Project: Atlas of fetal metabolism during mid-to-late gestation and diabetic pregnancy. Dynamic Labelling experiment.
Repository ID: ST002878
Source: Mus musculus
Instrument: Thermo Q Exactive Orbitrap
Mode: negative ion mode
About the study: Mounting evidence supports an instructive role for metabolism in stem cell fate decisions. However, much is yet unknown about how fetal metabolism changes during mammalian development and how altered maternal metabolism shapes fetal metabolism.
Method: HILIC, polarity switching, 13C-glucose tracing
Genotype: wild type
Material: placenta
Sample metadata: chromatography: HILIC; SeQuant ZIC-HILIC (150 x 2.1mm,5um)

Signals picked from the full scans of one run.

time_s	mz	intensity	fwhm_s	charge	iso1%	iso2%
451	294.0503	2.4e4	16	-	-	-
451	568.6498	2.4e4	19	-	-	-
451	134.9687	2.4e4	25	-	-	-
451	458.7541	2.3e4	29	-	-	-
451	596.6659	2.3e4	35	-	-	-
451	105.0179	2.3e4	19	-	-	-
454	115.0490	1.0e5	16	-	-	-
454	168.0417	9.9e4	29	-	-	-
454	152.0104	9.8e4	29	-	-	-
454	260.0063	8.1e4	25	-	-	-
454	95.9604	6.7e4	25	-	-	-
454	190.0167	5.7e4	16	-	-	-
454	227.9725	4.0e4	22	-	-	-
454	118.9502	3.5e4	22	-	-	-
454	148.0600	3.2e4	16	-	-	-
454	245.9904	2.5e4	13	-	-	-
454	136.9219	2.2e4	13	-	-	-
454	281.2477	2.2e4	224	-	-	-
454	152.0702	1.7e4	40	-	-	-
457	306.0489	3.4e4	16	-	-	-
457	80.0103	3.4e4	143	-	-	-
457	116.9540	3.4e4	32	-	-	-
457	180.9504	1.8e4	13	-	-	-
460	252.0383	7.5e4	19	-	-	-
460	480.1817	6.4e4	19	-	-	-
460	185.0555	5.1e4	19	-	-	-
460	316.1135	4.9e4	19	-	-	-
460	372.0801	4.7e4	19	-	-	-
460	241.2163	1.9e4	571	-	-	-
460	162.0758	1.9e4	13	-	-	-
460	308.0978	1.5e4	22	-	-	-
464	208.9611	1.6e5	13	-	-	-
464	212.0431	1.2e5	19	-	-	-
464	312.0593	6.6e4	16	-	-	-
464	382.5490	4.8e4	16	-	-	-
464	125.9584	4.1e4	41	-	-	-
464	192.9877	4.0e4	33	-	-	-
464	552.6760	3.1e4	35	-	-	-
464	211.9712	2.4e4	16	-	-	-
464	766.1059	2.1e4	13	-	-	-
